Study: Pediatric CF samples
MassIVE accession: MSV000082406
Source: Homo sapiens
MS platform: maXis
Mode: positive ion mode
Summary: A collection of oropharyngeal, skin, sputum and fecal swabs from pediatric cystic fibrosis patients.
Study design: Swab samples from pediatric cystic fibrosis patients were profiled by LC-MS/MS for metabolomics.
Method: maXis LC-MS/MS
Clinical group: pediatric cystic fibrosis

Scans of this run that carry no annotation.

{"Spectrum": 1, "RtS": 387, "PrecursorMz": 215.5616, "m_z": [77.0381, 105.0342, 106.0367, 147.9814, 148.9808, 160.9911, 165.9993, 179.0020, 180.9947, 184.0032, 197.0122, 197.0538, 198.0078, 199.0537, 202.0137, 202.0442, 205.0175], "i": [8, 100, 10, 6, 4, 48, 7, 72, 3, 17, 81, 4, 6, 4, 24, 4, 3]}

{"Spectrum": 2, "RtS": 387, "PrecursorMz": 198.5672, "m_z": [77.0092, 77.0352, 101.0242, 105.0343, 106.0372, 119.0319, 137.0405, 146.0210, 147.0141, 163.0251, 181.0350, 183.0330, 184.0030, 195.0259, 197.0196], "i": [7, 4, 4, 100, 17, 9, 6, 5, 7, 13, 37, 5, 5, 4, 6]}

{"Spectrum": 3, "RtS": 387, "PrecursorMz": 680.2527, "m_z": [337.1035, 338.1076, 365.1347, 366.1385, 367.1414], "i": [49, 10, 100, 24, 4]}

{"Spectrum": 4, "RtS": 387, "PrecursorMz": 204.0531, "m_z": [77.0383, 91.0580, 104.9552, 105.0336, 106.0355, 147.9826, 149.0104, 160.1019, 160.9907, 161.0162, 163.0121, 165.9928, 178.9715, 179.0041, 184.0023, 187.9946, 189.0263, 197.0121, 199.0453, 202.0172], "i": [7, 9, 5, 96, 13, 10, 5, 7, 21, 8, 6, 30, 6, 37, 16, 6, 4, 100, 14, 17]}

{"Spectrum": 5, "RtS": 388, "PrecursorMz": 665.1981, "m_z": [149.0561, 337.1038, 338.1040, 339.1109, 351.1270, 353.0781, 354.0811], "i": [4, 100, 13, 7, 3, 43, 7]}

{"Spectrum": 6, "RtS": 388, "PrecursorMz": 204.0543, "m_z": [77.0394, 94.9813, 95.0478, 105.0334, 106.0390, 117.0006, 131.9863, 147.0027, 147.9854, 160.9903, 165.9939, 179.0003, 181.0337, 183.9981, 186.0066, 196.9511, 197.0124, 197.1004, 202.0150], "i": [14, 8, 12, 100, 24, 10, 8, 13, 12, 48, 15, 42, 6, 10, 9, 7, 70, 7, 48]}

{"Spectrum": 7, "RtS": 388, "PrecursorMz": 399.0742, "m_z": [105.0347, 147.9824, 149.0592, 150.0658, 160.9897, 161.1266, 179.0105, 197.0162, 198.0136, 199.0434, 215.0208, 223.0339, 233.0276, 234.0475, 240.0966, 245.0677, 247.0867, 255.0972, 267.0520, 269.0283, 283.0477, 285.0645, 292.0631, 295.0529, 371.0765, 385.1257, 397.3473, 399.0774], "i": [44, 11, 56, 8, 6, 6, 12, 26, 6, 10, 100, 7, 7, 8, 7, 8, 8, 6, 27, 5, 8, 18, 6, 9, 7, 6, 5, 7]}

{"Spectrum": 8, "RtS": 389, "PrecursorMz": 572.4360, "m_z": [133.0885, 149.0594, 177.1131, 183.0908, 259.0875, 261.1085, 262.1109, 313.2699, 334.0907, 337.1046, 338.1040, 510.2303], "i": [4, 12, 5, 3, 3, 43, 4, 3, 4, 100, 8, 4]}

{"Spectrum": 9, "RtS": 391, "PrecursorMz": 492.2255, "m_z": [105.0347, 149.0590, 273.0794, 285.0658, 334.0955, 335.0985, 371.0776, 389.0887, 475.1037, 476.1080, 489.3400, 490.3413], "i": [14, 27, 3, 6, 100, 9, 7, 5, 15, 3, 22, 15]}

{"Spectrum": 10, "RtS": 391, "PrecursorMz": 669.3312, "m_z": [149.0621, 233.0764, 247.0833, 261.1050, 337.1031, 338.1072, 339.2422, 353.0788, 353.2026, 355.0863, 355.2141, 359.1807, 371.2098, 373.2257, 374.2285, 375.2287, 391.2341, 399.0730, 399.1104, 417.0833, 669.3337], "i": [4, 8, 8, 4, 100, 27, 4, 26, 5, 6, 16, 3, 10, 50, 14, 4, 24, 12, 3, 9, 12]}

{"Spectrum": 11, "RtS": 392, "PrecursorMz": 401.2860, "m_z": [105.0326, 149.0610, 150.0632, 160.9899, 169.0121, 175.0618, 178.1276, 179.0011, 189.0869, 192.0470, 197.0109, 199.0465, 200.0436, 211.0638, 215.0220, 217.0294, 220.1409, 233.0331, 237.0635, 241.0387, 241.1561, 251.1066, 355.2182, 357.2444, 358.2470, 373.2287, 383.2476, 401.2867], "i": [5, 8, 4, 6, 2, 2, 2, 4, 3, 3, 2, 3, 2, 3, 17, 2, 2, 2, 2, 2, 2, 2, 3, 2, 2, 3, 2, 100]}

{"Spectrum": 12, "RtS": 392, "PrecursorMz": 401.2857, "m_z": [95.0839, 105.0355, 124.9877, 133.1000, 135.1115, 149.0595, 160.9914, 167.0491, 184.0067, 186.1355, 191.0319, 209.1211, 215.0213, 219.0194, 225.1187, 233.0710, 248.0232, 259.9706, 265.0351, 279.0692, 292.9886, 336.2009, 347.2408, 351.1579, 367.1698, 371.0968, 373.2254, 401.2867], "i": [2, 6, 2, 2, 2, 15, 4, 2, 3, 1, 2, 2, 4, 2, 2, 2, 1, 2, 2, 1, 2, 2, 1, 2, 2, 1, 2, 100]}

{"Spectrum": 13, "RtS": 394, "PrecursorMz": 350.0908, "m_z": [105.0332, 121.0283, 133.1024, 149.0602, 150.0623, 151.0983, 165.0547, 166.0565, 197.0108, 215.0238, 226.0567, 230.0684, 233.0780, 285.0658, 335.2791], "i": [28, 51, 4, 89, 12, 4, 82, 10, 4, 5, 4, 10, 100, 5, 4]}

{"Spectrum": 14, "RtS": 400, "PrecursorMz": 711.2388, "m_z": [95.0806, 105.0351, 121.0943, 149.0569, 175.1004, 209.1204, 220.1264, 231.0575, 245.0789, 246.0817, 263.1961, 290.9090, 337.1023, 338.1115, 365.1379, 366.1428, 368.2074, 375.2608, 381.2268, 391.0987, 395.1062, 397.1243, 398.1273, 464.1883, 485.1203, 553.3060, 708.4313, 709.4011], "i": [6, 7, 6, 13, 7, 6, 6, 18, 100, 26, 11, 6, 85, 17, 40, 27, 7, 6, 8, 7, 20, 36, 16, 6, 7, 6, 6, 9]}

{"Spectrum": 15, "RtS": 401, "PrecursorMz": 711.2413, "m_z": [117.1239, 149.0598, 177.1125, 209.1285, 231.0590, 239.1410, 245.0775, 246.0818, 275.1953, 333.2101, 337.1011, 338.1044, 351.1088, 351.1320, 352.1129, 358.1465, 363.2143, 365.1347, 366.1452, 378.1587, 393.4779, 397.1260, 398.1246, 415.2273, 469.2513, 682.7732, 709.4009, 709.4565], "i": [8, 24, 11, 8, 22, 7, 100, 8, 10, 8, 72, 20, 10, 8, 7, 9, 11, 60, 39, 11, 8, 54, 12, 8, 8, 9, 8, 8]}

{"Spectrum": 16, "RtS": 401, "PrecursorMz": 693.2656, "m_z": [133.0882, 233.1870, 351.1204, 352.1222, 365.1342, 366.1385, 367.1320, 379.1114], "i": [8, 4, 55, 16, 100, 23, 3, 3]}

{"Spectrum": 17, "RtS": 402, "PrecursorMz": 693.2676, "m_z": [351.1196, 352.1222, 365.1343, 366.1396, 367.1353], "i": [77, 19, 100, 24, 4]}

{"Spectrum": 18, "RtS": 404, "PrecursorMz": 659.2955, "m_z": [133.0832, 149.0595, 163.0712, 215.0412, 289.1202, 329.1376, 335.1198, 337.1031, 338.1150, 345.1795, 346.1831, 351.1218], "i": [3, 16, 4, 4, 6, 8, 4, 22, 6, 100, 19, 6]}

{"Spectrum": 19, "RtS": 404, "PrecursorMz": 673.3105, "m_z": [89.0590, 97.0744, 133.0849, 134.0885, 149.0590, 150.0631, 163.0748, 201.0835, 218.0969, 247.2091, 250.2254, 287.8385, 289.1150, 315.1270, 330.1418, 337.1011, 345.1776, 345.2387, 346.1798, 351.1222, 352.1199, 357.1505, 365.1335, 384.1747, 407.2015, 453.3843, 543.9707, 668.7056], "i": [8, 4, 7, 4, 17, 5, 42, 4, 4, 4, 4, 5, 9, 4, 5, 9, 100, 4, 15, 20, 7, 4, 6, 4, 5, 4, 4, 4]}

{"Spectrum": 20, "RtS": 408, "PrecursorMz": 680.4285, "m_z": [89.0603, 133.0862, 177.1109, 221.1383, 247.2066, 283.1721, 291.2306, 337.1028, 338.1063, 365.1340, 366.1383, 367.1437, 451.2268], "i": [7, 21, 11, 4, 5, 3, 10, 47, 12, 100, 24, 5, 4]}

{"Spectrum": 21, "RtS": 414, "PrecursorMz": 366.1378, "m_z": [95.0841, 105.0338, 106.0359, 163.0722, 164.0756, 164.9877, 178.9978, 197.0081, 205.0078, 205.0822, 206.0035, 221.0671, 223.0174, 227.9585, 237.0385, 262.1304, 345.2008, 351.1469, 355.1891, 363.0744, 363.1929, 366.1409], "i": [8, 100, 10, 7, 7, 12, 10, 22, 8, 10, 8, 8, 9, 8, 10, 7, 6, 6, 7, 9, 8, 70]}

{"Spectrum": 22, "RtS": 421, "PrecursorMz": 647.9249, "m_z": [87.0450, 89.0608, 117.0893, 121.0646, 131.0686, 133.0851, 134.0895, 165.0899, 175.0956, 177.1119, 209.1156, 219.1222, 221.1383, 239.1437, 247.2045, 265.1635, 273.2207, 283.1713, 291.2314, 292.2331, 317.2469, 337.1035, 365.1385, 614.3604, 614.8636, 615.3575, 625.3570, 625.8517], "i": [9, 22, 8, 7, 8, 48, 8, 10, 13, 50, 10, 9, 22, 7, 32, 10, 8, 12, 38, 12, 9, 100, 15, 22, 17, 6, 13, 12]}

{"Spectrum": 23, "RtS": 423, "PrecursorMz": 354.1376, "m_z": [105.0333, 106.0375, 163.0746, 164.0767, 181.0311, 199.0441, 200.0466, 239.0762, 303.0709, 304.0720, 343.1003, 344.1033, 345.1005], "i": [100, 7, 60, 4, 3, 11, 3, 7, 9, 3, 19, 5, 4]}

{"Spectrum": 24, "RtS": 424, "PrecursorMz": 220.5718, "m_z": [78.0432, 105.0339, 147.9821, 160.9914, 163.0737, 165.9932, 178.9995, 184.0112, 197.0096, 199.0424, 200.0436, 202.0128, 211.0249, 212.9819, 215.0214, 216.0246], "i": [4, 69, 7, 19, 4, 4, 23, 4, 36, 11, 4, 9, 4, 5, 100, 6]}

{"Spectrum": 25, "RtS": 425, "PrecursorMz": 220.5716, "m_z": [105.0333, 106.0369, 148.9873, 160.9928, 165.9918, 179.0002, 180.0032, 197.0095, 198.0159, 202.0131, 215.0216, 216.0292], "i": [62, 5, 4, 12, 4, 20, 3, 32, 4, 18, 100, 6]}

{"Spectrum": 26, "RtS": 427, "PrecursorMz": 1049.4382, "m_z": [365.1328, 707.2907, 708.2930, 709.2988, 725.2997, 726.3069, 727.3096], "i": [4, 100, 40, 15, 19, 6, 3]}

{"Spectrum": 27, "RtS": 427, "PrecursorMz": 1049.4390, "m_z": [707.2909, 708.2949, 709.2872, 710.2881, 725.3030, 726.3059], "i": [100, 36, 9, 3, 15, 5]}

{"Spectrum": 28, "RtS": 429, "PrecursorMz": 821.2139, "m_z": [133.0846, 163.0716, 357.0266, 365.1356, 366.1403, 375.0433, 376.0464, 477.0401, 479.0674, 480.0696, 481.0726, 497.0773, 498.0797, 499.0769, 817.5159], "i": [5, 3, 4, 17, 3, 11, 3, 5, 51, 10, 6, 100, 29, 9, 4]}

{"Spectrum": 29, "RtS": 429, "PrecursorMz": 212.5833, "m_z": [81.0350, 95.0176, 105.0325, 105.0687, 106.0324, 137.0398, 145.0110, 149.0616, 163.0184, 164.0166, 179.0098, 181.0342, 182.0339, 183.0300, 197.0132, 198.9758, 199.0447, 200.0446, 201.0419, 207.0479], "i": [3, 7, 39, 3, 5, 4, 4, 3, 4, 3, 5, 25, 3, 6, 8, 4, 100, 27, 23, 4]}

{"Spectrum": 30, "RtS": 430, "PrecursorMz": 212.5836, "m_z": [95.0468, 101.0218, 105.0327, 107.0387, 119.0348, 131.0898, 135.0495, 137.0315, 146.0174, 147.9788, 149.0595, 150.0151, 154.9315, 163.0272, 164.0237, 167.0350, 181.0349, 182.0395, 183.0295, 197.0109, 199.0436, 199.1144, 200.0461, 201.0431, 202.0125, 203.0539, 204.0512, 205.0469], "i": [4, 3, 73, 5, 4, 4, 5, 4, 6, 4, 4, 5, 4, 5, 4, 4, 31, 8, 8, 9, 100, 5, 20, 13, 4, 8, 4, 5]}

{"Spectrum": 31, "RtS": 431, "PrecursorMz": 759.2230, "m_z": [163.0730, 184.0710, 189.1100, 197.0115, 201.0743, 215.0185, 227.1266, 241.2162, 365.1355, 399.1080, 413.1364, 414.1259, 417.0729, 417.2266, 417.2514, 418.0797, 418.2137, 419.0732, 435.0862, 436.0883, 437.0840, 438.0842, 439.0886, 463.0928, 482.1041, 756.4651, 756.9560, 757.4623], "i": [5, 8, 4, 4, 4, 4, 4, 6, 6, 27, 3, 4, 27, 5, 4, 8, 4, 15, 100, 16, 22, 5, 4, 8, 4, 5, 13, 7]}

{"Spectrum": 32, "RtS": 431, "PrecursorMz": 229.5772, "m_z": [105.0334, 160.9900, 179.0002, 184.0045, 197.0119, 202.0136, 215.0221, 216.0258, 217.0255], "i": [37, 14, 19, 4, 24, 5, 100, 5, 4]}

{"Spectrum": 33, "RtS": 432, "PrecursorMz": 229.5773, "m_z": [105.0333, 106.0363, 160.9899, 179.0014, 184.0027, 190.9580, 197.0111, 202.0155, 215.0228, 216.0287], "i": [38, 6, 22, 29, 8, 3, 52, 10, 100, 6]}

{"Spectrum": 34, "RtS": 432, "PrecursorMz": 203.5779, "m_z": [82.0870, 83.0501, 84.9575, 105.0329, 116.9860, 120.0690, 121.0321, 145.0110, 150.0966, 160.9911, 181.0388, 182.0393, 199.0455, 200.0477, 201.0401, 202.0413], "i": [10, 6, 9, 100, 6, 8, 8, 7, 12, 6, 6, 13, 47, 29, 24, 8]}

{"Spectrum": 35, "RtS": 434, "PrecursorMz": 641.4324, "m_z": [131.0718, 133.0835, 142.0918, 147.0809, 163.0782, 166.0888, 177.1115, 193.1208, 221.1365, 232.1270, 265.1652, 297.1537, 297.2249, 298.1660, 305.2444, 306.2507, 309.1943, 311.1997, 315.1799, 343.2190, 365.1354, 366.1383, 429.3723, 445.3617, 615.8582, 627.4827, 639.3210, 639.4030], "i": [21, 38, 10, 10, 14, 31, 54, 11, 25, 15, 15, 9, 9, 13, 30, 14, 10, 9, 9, 27, 73, 13, 16, 9, 9, 15, 10, 100]}

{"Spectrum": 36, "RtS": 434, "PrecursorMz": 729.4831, "m_z": [133.0886, 177.1148, 305.2441, 365.1358, 727.4593, 729.4737], "i": [6, 9, 4, 9, 100, 14]}

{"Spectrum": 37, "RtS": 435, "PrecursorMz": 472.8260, "m_z": [89.0584, 111.0781, 133.0862, 134.0708, 134.0900, 163.0730, 177.0724, 177.1126, 188.0974, 205.0885, 219.1151, 221.1368, 283.1745, 289.1299, 319.1272, 319.1912, 334.1647, 356.2334, 367.2541, 370.7357, 401.3002, 433.1870, 448.2557, 451.2015, 452.2870, 459.2877, 471.1429, 471.2664], "i": [58, 32, 100, 32, 30, 31, 31, 45, 27, 29, 30, 55, 40, 50, 28, 28, 50, 30, 31, 28, 28, 39, 29, 34, 30, 28, 77, 31]}

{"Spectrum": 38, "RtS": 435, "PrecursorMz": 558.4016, "m_z": [127.1488, 133.0881, 134.0932, 144.0772, 146.0924, 149.0602, 163.0755, 169.1974, 177.1119, 215.0893, 221.1396, 259.1665, 265.1674, 279.2291, 283.1735, 291.2278, 298.7394, 319.2513, 333.1925, 365.1499, 369.2296, 371.2266, 419.3870, 421.3292, 435.3455, 539.4116, 543.4742, 556.4387], "i": [32, 100, 26, 39, 37, 53, 46, 37, 76, 41, 34, 24, 38, 42, 68, 42, 25, 25, 38, 41, 28, 55, 37, 38, 26, 26, 90, 33]}

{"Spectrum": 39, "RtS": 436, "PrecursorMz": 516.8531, "m_z": [89.0599, 125.1347, 131.0710, 133.0844, 144.0793, 166.0902, 173.0758, 177.1116, 188.1040, 221.1370, 243.0693, 243.1508, 272.2288, 283.1692, 289.1613, 301.1053, 333.1869, 349.1937, 377.2199, 399.1214, 419.2156, 459.2832, 482.2563, 503.1306, 514.2729, 514.3767, 515.2640], "i": [28, 11, 9, 99, 14, 19, 9, 100, 13, 26, 9, 15, 8, 33, 9, 16, 14, 8, 10, 9, 13, 11, 8, 9, 9, 10, 9]}

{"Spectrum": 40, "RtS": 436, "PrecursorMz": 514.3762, "m_z": [85.0557, 89.0612, 133.0848, 133.1259, 144.0783, 155.0997, 163.0738, 177.1111, 178.1171, 189.1086, 195.1190, 199.1347, 221.1398, 222.1344, 239.1483, 265.1642, 283.1734, 301.1179, 333.1847, 362.1233, 365.1255, 399.1087, 451.2254, 463.2534, 495.3842, 503.1287, 507.2693, 512.4169], "i": [10, 46, 72, 9, 17, 9, 35, 100, 19, 15, 11, 12, 17, 11, 13, 10, 26, 15, 14, 21, 10, 19, 9, 12, 13, 22, 13, 9]}

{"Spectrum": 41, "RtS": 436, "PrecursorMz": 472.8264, "m_z": [89.0607, 95.0873, 131.0674, 133.0863, 134.0890, 163.0741, 177.1123, 188.0942, 221.1361, 265.1628, 279.1102, 291.1556, 313.1258, 375.2014, 385.1435, 385.2691, 419.2268, 451.1965, 457.2173, 461.8286, 471.1501, 471.3038], "i": [34, 16, 25, 71, 22, 28, 100, 18, 56, 17, 20, 18, 17, 17, 16, 18, 14, 31, 15, 14, 30, 21]}

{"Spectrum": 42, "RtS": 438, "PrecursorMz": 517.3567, "m_z": [57.0739, 95.1281, 102.0667, 111.0693, 133.0857, 144.0733, 163.0728, 166.0888, 173.0784, 177.1087, 178.1139, 188.1047, 199.0935, 227.1243, 245.1297, 261.1123, 265.1642, 266.1623, 289.1670, 311.2598, 333.1859, 375.2019, 395.1445, 419.2292, 481.2719, 483.2784, 514.8461, 515.3742], "i": [10, 11, 12, 11, 100, 28, 12, 23, 13, 43, 18, 16, 12, 13, 15, 10, 13, 14, 11, 12, 23, 11, 14, 16, 15, 12, 13, 26]}

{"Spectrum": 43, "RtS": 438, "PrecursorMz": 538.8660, "m_z": [133.0844, 149.0598, 155.0987, 163.0791, 166.0880, 177.1129, 178.1159, 188.0984, 221.1385, 222.1433, 239.1318, 241.2144, 261.1064, 271.2680, 283.1748, 315.2832, 333.1844, 335.0873, 337.0981, 337.1991, 354.1302, 359.1619, 377.2207, 508.8391, 536.3282, 536.8196, 537.3047, 538.8629], "i": [100, 13, 16, 42, 16, 62, 15, 17, 13, 13, 10, 41, 86, 17, 43, 12, 13, 11, 13, 19, 11, 11, 16, 15, 21, 21, 26, 10]}

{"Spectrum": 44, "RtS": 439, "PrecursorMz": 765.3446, "m_z": [365.1342, 366.1371, 423.1967, 424.2013], "i": [100, 18, 37, 8]}

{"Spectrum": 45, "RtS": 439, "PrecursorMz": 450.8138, "m_z": [89.0606, 133.0860, 147.1138, 149.0588, 163.0761, 177.1128, 188.1006, 221.1342, 239.1463, 241.2184, 283.1702, 289.1596, 290.1461, 309.1918, 310.9579, 327.1223, 331.1666, 337.2042, 365.1404, 375.7170, 379.1689, 397.1756, 415.1743, 421.2326, 433.1833, 434.1937, 437.2337, 448.2582], "i": [30, 100, 25, 65, 26, 86, 16, 27, 21, 27, 25, 51, 24, 25, 18, 22, 21, 25, 18, 16, 20, 22, 17, 17, 40, 35, 18, 37]}

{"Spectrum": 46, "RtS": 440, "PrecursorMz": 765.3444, "m_z": [365.1348, 366.1379, 423.1982, 424.2026], "i": [100, 21, 37, 9]}

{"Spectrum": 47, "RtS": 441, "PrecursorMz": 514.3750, "m_z": [89.0609, 89.0793, 102.0704, 117.0895, 131.0710, 133.0857, 134.0875, 161.1158, 177.1113, 183.2109, 195.1213, 221.1387, 239.1515, 265.1607, 266.1714, 267.1797, 271.2627, 283.1764, 309.1895, 315.2876, 327.1991, 333.1832, 353.2248, 377.2152, 385.1730, 413.2948, 419.2209, 463.2561], "i": [18, 5, 5, 6, 8, 100, 9, 7, 86, 10, 5, 42, 7, 6, 5, 5, 11, 8, 9, 8, 5, 7, 8, 10, 9, 6, 5, 6]}

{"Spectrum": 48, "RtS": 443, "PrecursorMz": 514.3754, "m_z": [89.0604, 102.0649, 111.1167, 127.1489, 133.0853, 144.0788, 151.0914, 177.1127, 179.1117, 183.2065, 188.1001, 199.1237, 210.1159, 221.1366, 239.1488, 265.1620, 271.2628, 283.1770, 309.1913, 315.2698, 327.1953, 333.1889, 353.2146, 377.2120, 385.1810, 415.2605, 481.2670, 504.3162], "i": [31, 9, 10, 9, 100, 9, 8, 56, 8, 7, 8, 12, 9, 27, 10, 13, 10, 9, 9, 8, 9, 9, 16, 9, 7, 8, 9, 7]}

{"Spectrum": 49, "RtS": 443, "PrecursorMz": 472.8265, "m_z": [89.0593, 113.1361, 117.0879, 133.0854, 166.0895, 177.1114, 178.1124, 199.0936, 199.1239, 221.1375, 232.1299, 239.1455, 251.0545, 261.1051, 265.1638, 271.2615, 283.1717, 289.1217, 309.1841, 333.1842, 377.2170, 437.2396, 471.1365], "i": [31, 10, 16, 100, 12, 69, 12, 8, 19, 36, 9, 10, 14, 9, 11, 10, 10, 18, 8, 23, 12, 10, 95]}

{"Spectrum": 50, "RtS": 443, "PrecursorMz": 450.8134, "m_z": [89.0592, 133.0853, 134.0900, 149.0578, 175.1006, 177.1118, 189.0978, 210.1153, 221.1361, 239.1508, 240.0461, 241.2152, 242.2211, 283.1815, 333.1853, 343.2058, 353.2039, 365.1487, 371.2240, 375.1924, 377.2103, 405.1571, 413.2990, 415.1763, 433.1898, 434.1967, 437.2348], "i": [22, 100, 16, 56, 17, 54, 15, 17, 24, 17, 14, 44, 34, 20, 30, 18, 28, 16, 14, 17, 16, 18, 16, 14, 48, 29, 17]}

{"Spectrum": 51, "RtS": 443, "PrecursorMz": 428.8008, "m_z": [102.0646, 133.0853, 133.1008, 135.1145, 143.0877, 147.1137, 149.0624, 157.1007, 161.1323, 175.1480, 177.1162, 215.1436, 215.1811, 223.1657, 229.1351, 245.0933, 255.2045, 287.1510, 309.2803, 313.1903, 324.3274, 333.1938, 376.1968, 377.2118, 384.2304, 393.3499, 401.7133, 411.3593], "i": [54, 83, 63, 41, 53, 33, 32, 66, 37, 32, 73, 40, 54, 34, 34, 54, 31, 40, 39, 30, 58, 52, 39, 43, 31, 69, 31, 100]}
